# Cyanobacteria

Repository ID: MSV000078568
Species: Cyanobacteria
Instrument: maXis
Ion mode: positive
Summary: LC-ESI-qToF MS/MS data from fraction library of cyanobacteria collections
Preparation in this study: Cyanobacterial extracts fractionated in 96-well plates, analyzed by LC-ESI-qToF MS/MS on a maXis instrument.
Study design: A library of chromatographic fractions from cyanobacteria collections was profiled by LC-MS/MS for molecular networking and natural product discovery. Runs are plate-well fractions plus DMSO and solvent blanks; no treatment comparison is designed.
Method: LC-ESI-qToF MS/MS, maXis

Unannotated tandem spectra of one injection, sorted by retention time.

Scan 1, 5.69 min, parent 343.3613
117.067 / 5%
131.083 / 5%
133.101 / 9%
144.936 / 5%
155.081 / 7%
161.108 / 5%
164.102 / 5%
173.090 / 5%
174.092 / 5%
179.065 / 5%
180.929 / 5%
221.150 / 6%
243.915 / 6%
245.194 / 5%
262.156 / 5%
275.103 / 5%
277.174 / 11%
285.121 / 5%
294.122 / 6%
300.217 / 7%
303.058 / 8%
303.231 / 10%
316.903 / 5%
325.213 / 100%
326.216 / 33%
327.201 / 5%
339.796 / 5%
341.208 / 12%

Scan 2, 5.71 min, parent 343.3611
121.064 / 11%
143.086 / 9%
145.100 / 8%
146.057 / 8%
152.109 / 8%
159.121 / 7%
160.140 / 7%
187.151 / 7%
201.159 / 7%
206.103 / 7%
208.116 / 7%
223.141 / 7%
235.028 / 8%
235.137 / 7%
245.112 / 8%
247.170 / 7%
257.978 / 7%
268.128 / 8%
277.170 / 13%
290.193 / 7%
303.230 / 7%
306.190 / 9%
309.178 / 8%
323.164 / 8%
325.212 / 100%
326.221 / 13%
335.703 / 7%
341.202 / 11%

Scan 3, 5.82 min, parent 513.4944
92.056 / 84%
125.067 / 72%
223.083 / 66%
224.127 / 70%
225.162 / 64%
238.089 / 66%
239.104 / 78%
243.167 / 87%
248.141 / 73%
249.083 / 70%
251.059 / 67%
261.118 / 67%
293.154 / 67%
307.146 / 70%
311.181 / 67%
314.143 / 96%
314.785 / 73%
340.197 / 66%
346.257 / 76%
367.203 / 100%
378.194 / 64%
408.691 / 64%
413.460 / 64%
429.927 / 72%
445.135 / 66%
465.232 / 82%
473.717 / 64%
511.289 / 73%

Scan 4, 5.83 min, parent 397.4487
97.969 / 15%
131.081 / 16%
172.001 / 17%
181.122 / 14%
207.139 / 14%
210.206 / 13%
235.133 / 19%
235.166 / 15%
255.190 / 13%
258.075 / 16%
260.003 / 13%
269.171 / 21%
270.948 / 14%
284.192 / 15%
295.191 / 26%
296.188 / 19%
303.080 / 15%
317.209 / 100%
318.214 / 60%
323.216 / 17%
335.694 / 16%
339.191 / 27%
340.711 / 14%
343.139 / 14%
352.177 / 14%
361.741 / 17%
377.259 / 15%
379.285 / 47%

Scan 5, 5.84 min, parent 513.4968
145.098 / 48%
160.909 / 59%
165.047 / 51%
188.991 / 57%
202.080 / 62%
203.149 / 59%
210.105 / 71%
223.136 / 59%
224.124 / 52%
227.942 / 64%
249.033 / 55%
252.126 / 57%
257.127 / 57%
317.201 / 50%
324.007 / 59%
325.197 / 53%
326.199 / 51%
353.187 / 100%
358.125 / 48%
367.872 / 53%
391.218 / 53%
400.212 / 56%
439.317 / 53%
440.788 / 60%
452.145 / 55%
455.281 / 57%
463.247 / 59%
499.261 / 80%

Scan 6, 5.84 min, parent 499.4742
118.088 / 43%
131.084 / 35%
137.093 / 35%
155.042 / 38%
155.084 / 32%
178.096 / 33%
183.112 / 33%
196.051 / 42%
202.087 / 38%
210.107 / 59%
218.085 / 43%
231.113 / 45%
242.076 / 34%
259.096 / 44%
265.143 / 36%
269.140 / 45%
279.049 / 42%
325.208 / 32%
335.173 / 34%
337.143 / 35%
340.997 / 34%
341.177 / 40%
351.058 / 34%
351.185 / 34%
354.165 / 34%
374.219 / 38%
455.137 / 34%
497.274 / 100%

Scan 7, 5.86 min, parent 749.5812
133.103 / 25%
188.122 / 24%
205.014 / 26%
212.141 / 24%
229.073 / 24%
269.183 / 25%
317.162 / 26%
321.204 / 26%
338.145 / 26%
342.193 / 26%
351.173 / 25%
357.109 / 25%
411.173 / 25%
458.283 / 26%
494.756 / 24%
518.241 / 45%
588.206 / 38%
599.243 / 36%
607.150 / 31%
618.275 / 29%
645.269 / 34%
662.276 / 100%
663.266 / 45%
679.357 / 26%
689.263 / 24%
690.265 / 32%
703.295 / 36%
705.299 / 30%

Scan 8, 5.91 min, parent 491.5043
66.978 / 9%
97.063 / 10%
117.072 / 11%
131.088 / 11%
134.095 / 27%
135.101 / 11%
142.123 / 10%
163.110 / 10%
170.106 / 10%
236.156 / 9%
244.179 / 9%
265.149 / 9%
284.151 / 11%
308.187 / 17%
309.193 / 9%
310.202 / 10%
322.201 / 100%
322.264 / 9%
323.203 / 33%
331.215 / 12%
359.183 / 9%
363.332 / 9%
377.107 / 11%
394.041 / 9%
415.203 / 10%
472.197 / 9%
489.198 / 9%
489.275 / 9%

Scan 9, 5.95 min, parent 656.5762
155.064 / 34%
226.955 / 43%
267.123 / 100%
285.128 / 40%
321.237 / 42%
333.162 / 59%
347.277 / 34%
349.203 / 37%
359.219 / 91%
361.197 / 45%
377.156 / 53%
379.204 / 93%
397.214 / 52%
407.173 / 40%
413.129 / 51%
427.242 / 49%
463.268 / 51%
489.248 / 36%
490.241 / 38%
492.206 / 38%
529.198 / 56%
544.229 / 48%
546.220 / 44%
584.319 / 49%
585.323 / 37%
620.290 / 56%
620.345 / 67%
654.292 / 37%

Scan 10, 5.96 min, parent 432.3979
132.081 / 79%
149.019 / 63%
153.054 / 69%
157.100 / 69%
159.117 / 70%
166.010 / 63%
167.006 / 63%
202.062 / 73%
226.946 / 61%
233.114 / 69%
234.115 / 67%
237.075 / 87%
239.089 / 61%
244.028 / 76%
257.079 / 67%
259.128 / 67%
265.109 / 73%
272.136 / 64%
307.095 / 69%
321.248 / 69%
339.159 / 69%
355.175 / 64%
359.267 / 63%
391.156 / 91%
398.240 / 64%
399.178 / 61%
399.211 / 100%
422.746 / 67%

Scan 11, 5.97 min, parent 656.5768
141.051 / 16%
267.123 / 35%
271.133 / 18%
313.124 / 15%
317.210 / 24%
333.169 / 18%
351.181 / 33%
359.214 / 27%
361.198 / 43%
377.153 / 14%
379.207 / 31%
397.218 / 100%
398.225 / 30%
445.247 / 15%
446.255 / 15%
463.271 / 25%
491.233 / 16%
507.254 / 19%
526.215 / 24%
528.208 / 14%
536.235 / 14%
544.224 / 20%
572.233 / 15%
577.256 / 14%
584.314 / 19%
620.293 / 18%
620.341 / 58%
644.815 / 15%

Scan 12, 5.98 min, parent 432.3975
99.077 / 86%
123.081 / 88%
141.054 / 80%
147.077 / 83%
157.063 / 81%
157.103 / 81%
161.142 / 88%
167.004 / 73%
177.001 / 76%
197.019 / 71%
211.064 / 100%
230.029 / 75%
243.065 / 75%
250.095 / 92%
255.194 / 93%
259.013 / 86%
280.124 / 75%
287.192 / 100%
305.138 / 78%
317.141 / 83%
321.169 / 73%
327.157 / 73%
333.132 / 73%
356.177 / 80%
357.178 / 95%
390.227 / 80%
396.253 / 75%
429.260 / 97%

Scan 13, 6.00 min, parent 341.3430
63.898 / 21%
99.052 / 29%
105.068 / 22%
115.035 / 22%
143.089 / 23%
145.028 / 21%
149.063 / 25%
163.080 / 20%
166.079 / 23%
176.117 / 29%
179.069 / 21%
195.032 / 23%
200.112 / 24%
225.895 / 23%
231.113 / 24%
236.135 / 21%
237.157 / 21%
240.995 / 29%
243.102 / 21%
255.092 / 23%
262.151 / 21%
265.033 / 22%
271.211 / 23%
277.179 / 21%
293.208 / 23%
325.212 / 100%
339.194 / 73%
339.342 / 28%

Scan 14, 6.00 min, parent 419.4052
119.050 / 7%
125.091 / 6%
131.047 / 5%
135.034 / 5%
136.076 / 6%
140.000 / 7%
155.074 / 6%
156.983 / 6%
165.047 / 6%
175.068 / 5%
176.115 / 6%
178.098 / 10%
179.068 / 19%
194.094 / 7%
195.097 / 7%
211.093 / 6%
218.080 / 6%
219.098 / 100%
220.102 / 13%
223.096 / 6%
239.086 / 6%
247.130 / 8%
273.145 / 26%
331.154 / 14%
341.208 / 41%
342.217 / 11%
343.218 / 12%
417.321 / 9%

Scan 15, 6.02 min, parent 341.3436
245.157 / 54%
257.125 / 77%
325.213 / 97%
339.195 / 100%

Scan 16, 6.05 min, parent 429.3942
125.060 / 9%
126.952 / 9%
127.039 / 11%
132.990 / 9%
145.069 / 10%
152.985 / 10%
162.085 / 9%
163.077 / 11%
164.113 / 15%
169.046 / 10%
170.046 / 9%
173.025 / 9%
204.128 / 10%
226.948 / 16%
273.081 / 12%
294.740 / 10%
309.216 / 9%
312.129 / 9%
327.157 / 100%
328.156 / 38%
369.269 / 11%
372.250 / 16%
373.252 / 11%
387.127 / 11%
389.665 / 11%
390.274 / 10%
411.213 / 9%
427.242 / 12%

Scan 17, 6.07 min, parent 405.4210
46.921 / 52%
139.073 / 52%
143.084 / 53%
157.120 / 60%
171.052 / 78%
179.070 / 73%
193.086 / 53%
197.129 / 52%
201.162 / 53%
205.082 / 69%
219.105 / 68%
224.097 / 62%
233.114 / 58%
247.133 / 54%
263.121 / 90%
272.165 / 54%
275.157 / 77%
293.223 / 56%
315.158 / 100%
341.195 / 58%
343.183 / 58%
359.199 / 75%
363.116 / 56%
371.134 / 65%
371.165 / 54%
385.232 / 84%
402.260 / 59%
403.241 / 98%

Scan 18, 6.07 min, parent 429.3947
119.067 / 4%
129.070 / 4%
131.049 / 4%
140.103 / 4%
149.019 / 4%
161.141 / 4%
163.076 / 5%
165.042 / 4%
165.070 / 4%
171.122 / 4%
183.112 / 4%
193.044 / 4%
193.141 / 5%
200.156 / 4%
201.044 / 6%
224.073 / 4%
226.130 / 4%
231.134 / 5%
307.212 / 4%
324.848 / 5%
327.156 / 100%
328.159 / 22%
329.161 / 13%
337.138 / 4%
363.188 / 4%
391.178 / 4%
424.354 / 4%
427.251 / 6%

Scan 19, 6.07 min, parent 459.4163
133.102 / 8%
143.024 / 7%
149.094 / 7%
157.103 / 8%
188.097 / 7%
213.073 / 7%
229.069 / 7%
248.163 / 10%
250.117 / 10%
258.273 / 7%
275.243 / 7%
287.026 / 8%
287.131 / 7%
293.212 / 7%
311.196 / 12%
329.827 / 7%
337.160 / 7%
339.195 / 13%
340.192 / 15%
341.221 / 7%
369.262 / 7%
373.195 / 9%
399.214 / 100%
399.282 / 7%
400.217 / 46%
440.240 / 7%
443.469 / 8%
457.278 / 7%

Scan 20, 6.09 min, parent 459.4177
107.086 / 4%
137.092 / 3%
154.079 / 3%
156.091 / 3%
192.072 / 3%
200.057 / 3%
202.131 / 3%
211.147 / 4%
231.188 / 3%
243.107 / 4%
243.176 / 6%
273.078 / 4%
281.117 / 3%
291.122 / 4%
304.897 / 3%
311.239 / 3%
312.196 / 3%
319.163 / 3%
327.190 / 3%
339.191 / 22%
355.669 / 3%
373.203 / 5%
374.203 / 4%
381.203 / 9%
399.214 / 100%
400.216 / 23%
401.218 / 6%
457.227 / 4%

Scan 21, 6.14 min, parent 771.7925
175.096 / 71%
204.100 / 58%
211.112 / 67%
226.951 / 89%
235.063 / 100%
237.138 / 72%
245.147 / 65%
269.068 / 62%
269.097 / 60%
283.125 / 69%
283.209 / 65%
293.133 / 63%
312.156 / 65%
332.082 / 58%
361.154 / 67%
370.205 / 60%
385.226 / 90%
407.215 / 92%
409.193 / 59%
419.242 / 73%
429.212 / 73%
431.224 / 62%
432.210 / 62%
464.223 / 67%
515.134 / 60%
633.178 / 60%
650.372 / 59%
714.246 / 62%

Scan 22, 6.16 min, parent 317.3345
95.046 / 42%
111.114 / 46%
119.943 / 39%
133.099 / 62%
139.113 / 56%
143.082 / 52%
145.098 / 50%
150.062 / 52%
159.076 / 37%
161.096 / 77%
175.106 / 56%
185.103 / 58%
187.116 / 37%
195.140 / 48%
217.153 / 44%
224.084 / 35%
229.159 / 35%
235.137 / 42%
244.910 / 36%
257.183 / 58%
259.194 / 36%
283.203 / 60%
286.695 / 40%
293.238 / 36%
301.216 / 100%
302.223 / 41%
312.331 / 41%
315.230 / 77%

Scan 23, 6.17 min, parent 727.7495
105.069 / 87%
109.101 / 92%
116.059 / 81%
171.031 / 78%
171.109 / 71%
213.143 / 81%
234.104 / 71%
247.736 / 70%
253.067 / 76%
254.170 / 73%
259.130 / 84%
261.190 / 76%
267.131 / 94%
284.956 / 83%
312.078 / 83%
325.163 / 76%
353.147 / 79%
375.146 / 73%
387.678 / 70%
390.184 / 78%
457.259 / 100%
491.272 / 86%
493.254 / 70%
515.906 / 75%
541.313 / 73%
611.333 / 71%
643.305 / 86%
686.024 / 73%

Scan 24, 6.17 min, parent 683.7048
116.051 / 48%
135.079 / 46%
161.019 / 47%
169.082 / 53%
247.132 / 49%
264.174 / 48%
271.160 / 46%
287.163 / 67%
303.685 / 46%
315.162 / 54%
319.229 / 67%
347.147 / 47%
352.204 / 51%
390.190 / 90%
435.218 / 53%
453.200 / 52%
461.216 / 52%
469.212 / 52%
489.064 / 47%
495.391 / 51%
499.242 / 52%
501.825 / 58%
520.176 / 57%
581.240 / 49%
597.200 / 60%
621.380 / 52%
639.266 / 49%
667.221 / 100%

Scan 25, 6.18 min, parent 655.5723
109.066 / 41%
119.012 / 39%
235.119 / 38%
245.168 / 42%
265.164 / 45%
284.150 / 41%
292.176 / 51%
293.129 / 42%
311.091 / 43%
323.153 / 39%
327.247 / 41%
369.153 / 41%
393.214 / 40%
443.099 / 42%
495.237 / 42%
496.248 / 42%
507.210 / 100%
512.855 / 54%
527.253 / 41%
535.271 / 49%
553.240 / 40%
555.235 / 39%
565.248 / 39%
567.251 / 40%
579.221 / 72%
595.293 / 86%
596.285 / 50%
639.238 / 70%

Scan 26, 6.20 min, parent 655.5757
112.049 / 68%
121.068 / 59%
133.098 / 72%
137.064 / 78%
141.058 / 70%
201.063 / 60%
231.106 / 59%
243.107 / 79%
261.120 / 64%
285.154 / 56%
329.826 / 60%
359.217 / 65%
379.184 / 56%
380.211 / 59%
387.235 / 59%
399.239 / 58%
428.663 / 68%
459.248 / 56%
462.196 / 80%
492.234 / 68%
506.185 / 57%
530.154 / 62%
579.230 / 78%
581.232 / 60%
595.298 / 80%
609.273 / 57%
613.193 / 77%
639.265 / 100%

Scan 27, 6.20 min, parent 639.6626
141.053 / 66%
147.083 / 58%
166.998 / 54%
169.046 / 57%
171.109 / 53%
226.076 / 84%
243.945 / 63%
252.934 / 53%
263.129 / 100%
275.172 / 73%
321.089 / 54%
342.154 / 90%
354.907 / 60%
381.174 / 60%
382.216 / 60%
391.165 / 56%
413.150 / 61%
438.195 / 61%
463.210 / 63%
505.254 / 56%
527.290 / 56%
553.293 / 87%
563.220 / 99%
605.364 / 58%
621.449 / 56%
624.250 / 99%
636.475 / 54%
636.932 / 56%

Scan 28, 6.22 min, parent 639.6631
97.926 / 16%
110.040 / 18%
147.980 / 13%
149.095 / 20%
157.102 / 14%
185.025 / 14%
199.107 / 17%
204.074 / 13%
231.130 / 13%
253.087 / 12%
256.316 / 13%
259.152 / 14%
263.131 / 46%
264.136 / 13%
281.141 / 34%
282.148 / 20%
303.155 / 13%
341.144 / 100%
345.142 / 12%
348.225 / 15%
416.226 / 14%
487.313 / 20%
511.747 / 16%
512.526 / 15%
554.304 / 13%
563.227 / 26%
564.235 / 17%
623.264 / 33%

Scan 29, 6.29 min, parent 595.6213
132.999 / 43%
145.065 / 62%
147.076 / 43%
151.073 / 46%
183.122 / 41%
197.135 / 46%
199.112 / 39%
206.088 / 47%
210.104 / 50%
211.112 / 43%
223.064 / 43%
228.093 / 49%
243.153 / 43%
246.107 / 41%
376.132 / 52%
392.110 / 43%
413.122 / 42%
432.966 / 43%
441.262 / 49%
473.216 / 43%
475.231 / 50%
490.597 / 56%
495.718 / 42%
509.272 / 100%
527.143 / 42%
560.353 / 43%
565.319 / 45%
589.276 / 47%

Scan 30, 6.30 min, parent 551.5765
95.050 / 15%
101.059 / 19%
111.040 / 17%
129.067 / 18%
140.159 / 21%
142.080 / 16%
147.098 / 17%
169.076 / 16%
175.075 / 16%
177.089 / 100%
178.092 / 28%
186.082 / 15%
195.053 / 16%
201.049 / 15%
213.105 / 16%
218.075 / 15%
237.128 / 16%
265.174 / 17%
273.142 / 15%
344.174 / 16%
353.165 / 20%
356.700 / 19%
372.186 / 16%
378.200 / 15%
397.209 / 15%
422.677 / 18%
496.698 / 17%
510.298 / 19%

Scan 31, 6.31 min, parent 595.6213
106.886 / 72%
189.044 / 73%
221.056 / 81%
243.116 / 64%
246.111 / 83%
247.200 / 86%
279.190 / 72%
308.957 / 88%
311.154 / 64%
313.161 / 78%
317.135 / 66%
323.263 / 72%
331.186 / 69%
332.182 / 70%
335.196 / 64%
341.069 / 77%
391.298 / 84%
407.258 / 75%
418.290 / 69%
431.258 / 77%
434.433 / 84%
469.815 / 78%
517.112 / 100%
517.307 / 77%
520.176 / 70%
520.593 / 69%
575.408 / 72%
593.291 / 89%

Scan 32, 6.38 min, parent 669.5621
137.988 / 14%
139.074 / 16%
155.048 / 14%
213.108 / 13%
249.153 / 15%
330.139 / 16%
375.271 / 14%
505.222 / 17%
508.285 / 15%
547.224 / 15%
553.239 / 14%
562.265 / 30%
563.257 / 24%
576.231 / 18%
582.273 / 17%
591.260 / 100%
592.263 / 24%
593.271 / 16%
604.233 / 16%
608.268 / 15%
619.252 / 24%
620.256 / 19%
623.276 / 20%
624.293 / 18%
651.277 / 46%
653.269 / 19%
654.275 / 20%
667.239 / 26%

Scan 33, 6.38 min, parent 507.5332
113.054 / 43%
125.021 / 46%
141.052 / 50%
155.070 / 54%
174.070 / 40%
181.118 / 58%
189.091 / 46%
190.019 / 45%
210.069 / 66%
235.042 / 50%
265.141 / 40%
272.126 / 41%
278.107 / 43%
285.076 / 53%
300.919 / 64%
305.117 / 46%
346.165 / 41%
363.159 / 55%
365.160 / 49%
368.139 / 49%
381.153 / 47%
385.247 / 47%
393.138 / 49%
421.219 / 100%
421.270 / 47%
435.233 / 45%
441.106 / 41%
486.149 / 43%

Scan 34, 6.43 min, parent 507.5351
141.085 / 49%
176.921 / 47%
214.119 / 49%
230.113 / 44%
244.130 / 56%
255.076 / 48%
259.112 / 43%
271.151 / 46%
280.124 / 48%
285.068 / 48%
287.145 / 47%
297.058 / 49%
305.054 / 46%
305.224 / 71%
314.118 / 68%
319.151 / 49%
324.192 / 46%
346.675 / 53%
349.188 / 44%
371.172 / 44%
373.684 / 52%
378.171 / 57%
381.183 / 100%
421.214 / 90%
435.269 / 61%
450.271 / 43%
462.218 / 46%
504.539 / 43%

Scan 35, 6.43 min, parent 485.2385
137.060 / 7%
140.981 / 9%
180.005 / 8%
180.997 / 13%
188.055 / 10%
197.011 / 8%
203.078 / 10%
215.074 / 9%
245.089 / 9%
261.147 / 7%
263.170 / 8%
268.132 / 12%
285.106 / 9%
297.137 / 8%
305.106 / 8%
313.153 / 7%
359.200 / 17%
365.208 / 8%
427.086 / 9%
447.065 / 100%
447.122 / 7%
448.072 / 23%
449.064 / 53%
450.067 / 21%
451.062 / 22%
452.310 / 11%
470.218 / 8%
483.048 / 33%

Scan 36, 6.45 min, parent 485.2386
97.068 / 14%
123.035 / 9%
134.092 / 17%
140.988 / 9%
143.021 / 9%
145.041 / 9%
185.008 / 11%
188.048 / 19%
188.084 / 9%
191.104 / 11%
209.114 / 9%
220.100 / 10%
240.046 / 9%
277.168 / 11%
318.116 / 10%
344.153 / 11%
357.161 / 9%
397.072 / 11%
425.078 / 11%
442.233 / 10%
447.066 / 100%
448.070 / 48%
449.063 / 85%
450.065 / 29%
451.063 / 18%
452.060 / 13%
452.330 / 10%
483.044 / 31%

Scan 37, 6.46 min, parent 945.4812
241.079 / 4%
389.109 / 4%
390.112 / 4%
425.077 / 3%
429.084 / 3%
447.066 / 85%
448.070 / 24%
449.064 / 53%
450.066 / 19%
451.060 / 12%
452.064 / 4%
483.043 / 68%
484.044 / 24%
485.042 / 100%
486.047 / 21%
487.038 / 30%
488.033 / 8%
489.034 / 3%
489.274 / 3%
945.477 / 3%

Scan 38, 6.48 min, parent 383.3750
93.068 / 8%
95.085 / 8%
100.071 / 7%
137.133 / 7%
151.904 / 6%
155.087 / 8%
161.139 / 7%
162.139 / 7%
173.018 / 8%
181.107 / 7%
215.192 / 10%
232.040 / 8%
238.096 / 7%
241.154 / 10%
253.059 / 7%
259.102 / 8%
310.335 / 7%
313.202 / 7%
318.762 / 7%
319.125 / 7%
322.094 / 7%
323.018 / 7%
323.043 / 9%
323.198 / 100%
324.198 / 17%
325.215 / 7%
342.227 / 7%
381.200 / 7%

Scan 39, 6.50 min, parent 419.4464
121.098 / 38%
146.102 / 46%
155.065 / 39%
172.088 / 42%
191.109 / 51%
200.856 / 44%
207.095 / 50%
217.044 / 47%
219.099 / 100%
223.113 / 57%
229.085 / 45%
237.080 / 47%
239.126 / 75%
247.132 / 49%
259.134 / 39%
263.151 / 45%
264.133 / 47%
277.111 / 40%
291.119 / 94%
297.150 / 40%
333.168 / 40%
351.206 / 42%
357.985 / 42%
370.134 / 45%
375.177 / 70%
396.675 / 50%
399.279 / 42%
402.227 / 43%

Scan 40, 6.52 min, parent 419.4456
130.072 / 13%
143.070 / 11%
152.075 / 13%
161.099 / 12%
170.053 / 11%
175.109 / 15%
179.114 / 12%
206.094 / 21%
206.255 / 13%
207.136 / 12%
219.097 / 100%
220.098 / 18%
220.983 / 13%
232.109 / 12%
233.110 / 25%
235.041 / 13%
246.127 / 12%
247.128 / 28%
256.208 / 12%
267.038 / 12%
279.130 / 11%
287.163 / 14%
291.117 / 34%
331.155 / 15%
385.232 / 61%
386.237 / 18%
403.284 / 18%
417.271 / 15%

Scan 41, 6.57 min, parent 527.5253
156.109 / 51%
175.078 / 87%
201.064 / 61%
205.092 / 71%
207.038 / 75%
219.085 / 58%
221.060 / 59%
224.070 / 100%
238.144 / 57%
239.060 / 58%
244.142 / 55%
245.103 / 59%
256.151 / 51%
331.234 / 64%
332.183 / 57%
332.227 / 61%
335.197 / 57%
368.905 / 62%
392.891 / 70%
409.140 / 51%
463.304 / 52%
469.345 / 67%
476.538 / 55%
483.176 / 57%
485.107 / 55%
493.691 / 57%
494.222 / 59%
525.360 / 62%

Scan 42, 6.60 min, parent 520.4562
173.068 / 69%
173.102 / 55%
181.015 / 56%
189.120 / 47%
213.089 / 53%
232.131 / 56%
238.057 / 63%
255.950 / 47%
265.055 / 63%
270.107 / 62%
275.903 / 46%
303.356 / 53%
309.210 / 49%
313.205 / 48%
314.142 / 43%
314.185 / 44%
336.178 / 57%
363.138 / 48%
371.214 / 51%
372.184 / 51%
379.107 / 64%
452.718 / 46%
475.683 / 56%
498.274 / 60%
500.217 / 52%
517.276 / 46%
517.372 / 100%
518.367 / 75%

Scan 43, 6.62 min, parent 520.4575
164.073 / 61%
292.269 / 44%
432.229 / 47%
434.256 / 43%
517.373 / 100%
518.367 / 44%

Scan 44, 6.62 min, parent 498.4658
109.062 / 8%
118.007 / 6%
119.087 / 7%
133.101 / 6%
147.043 / 34%
155.026 / 8%
164.070 / 13%
165.008 / 14%
165.052 / 8%
172.056 / 9%
183.019 / 27%
184.022 / 6%
185.012 / 8%
200.047 / 10%
201.033 / 7%
236.200 / 8%
242.056 / 7%
260.067 / 15%
262.061 / 8%
341.026 / 6%
370.235 / 11%
378.219 / 13%
406.214 / 13%
466.238 / 100%
467.145 / 6%
467.243 / 33%
468.233 / 40%
469.239 / 14%

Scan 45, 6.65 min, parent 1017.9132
520.245 / 100%
521.245 / 27%
522.242 / 34%
523.246 / 9%

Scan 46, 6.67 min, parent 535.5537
117.068 / 23%
145.991 / 22%
149.034 / 29%
229.118 / 26%
237.145 / 100%
238.148 / 35%
269.074 / 24%
287.131 / 22%
297.140 / 23%
305.168 / 23%
309.154 / 31%
310.239 / 24%
332.217 / 98%
333.218 / 23%
336.178 / 22%
337.178 / 22%
351.233 / 27%
377.153 / 27%
405.201 / 29%
420.047 / 22%
433.195 / 22%
446.221 / 33%
464.299 / 48%
465.296 / 23%
487.309 / 28%
489.320 / 22%
517.240 / 22%
526.710 / 25%

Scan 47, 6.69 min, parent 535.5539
132.098 / 17%
154.083 / 21%
162.037 / 18%
169.104 / 22%
170.205 / 19%
187.111 / 18%
188.013 / 16%
209.096 / 16%
225.088 / 17%
237.145 / 88%
261.053 / 19%
271.053 / 19%
282.245 / 24%
295.113 / 16%
329.069 / 19%
332.220 / 83%
333.224 / 28%
333.269 / 17%
350.229 / 33%
353.189 / 16%
355.193 / 18%
364.216 / 18%
383.229 / 19%
453.189 / 16%
464.300 / 100%
465.302 / 24%
517.204 / 16%
527.085 / 19%

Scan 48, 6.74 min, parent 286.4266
107.084 / 67%
127.148 / 56%
134.976 / 52%
152.879 / 60%
158.117 / 49%
170.122 / 86%
187.108 / 48%
197.127 / 56%
198.014 / 59%
205.199 / 56%
207.097 / 56%
218.115 / 58%
220.939 / 51%
221.223 / 57%
224.214 / 68%
225.150 / 52%
226.169 / 57%
238.885 / 54%
239.150 / 53%
241.188 / 54%
246.124 / 72%
247.124 / 59%
249.101 / 48%
257.126 / 49%
267.206 / 100%
268.288 / 48%
284.293 / 68%
284.324 / 86%

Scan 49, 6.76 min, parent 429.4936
119.083 / 25%
129.069 / 24%
167.081 / 26%
193.087 / 24%
226.946 / 41%
241.098 / 24%
247.130 / 26%
251.198 / 26%
263.122 / 23%
265.072 / 23%
285.122 / 26%
287.151 / 26%
288.150 / 32%
299.198 / 23%
317.207 / 24%
324.285 / 29%
326.382 / 24%
327.156 / 84%
328.158 / 100%
343.198 / 25%
345.136 / 30%
348.096 / 23%
353.182 / 23%
367.177 / 26%
370.247 / 24%
389.110 / 25%
397.258 / 23%
414.155 / 26%

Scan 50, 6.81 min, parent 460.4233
45.999 / 5%
128.011 / 5%
134.097 / 13%
144.052 / 5%
146.067 / 78%
147.073 / 5%
159.114 / 6%
181.010 / 5%
203.041 / 6%
219.092 / 5%
226.966 / 5%
233.050 / 5%
244.155 / 5%
248.973 / 5%
318.257 / 5%
321.154 / 6%
335.175 / 5%
337.155 / 100%
338.158 / 19%
339.158 / 12%
353.323 / 5%
357.144 / 8%
374.209 / 6%
377.868 / 5%
399.331 / 5%
407.170 / 6%
443.214 / 6%
454.528 / 6%

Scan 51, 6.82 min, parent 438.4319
105.070 / 10%
137.105 / 12%
157.108 / 10%
159.080 / 10%
167.089 / 10%
183.077 / 10%
185.013 / 10%
202.062 / 10%
207.142 / 11%
208.085 / 15%
209.088 / 12%
209.134 / 13%
223.077 / 10%
235.111 / 10%
237.127 / 60%
251.074 / 12%
294.142 / 11%
297.064 / 10%
315.173 / 100%
316.176 / 41%
318.115 / 12%
345.139 / 11%
361.233 / 10%
395.032 / 11%
406.251 / 12%
409.273 / 11%
426.372 / 11%
428.132 / 11%
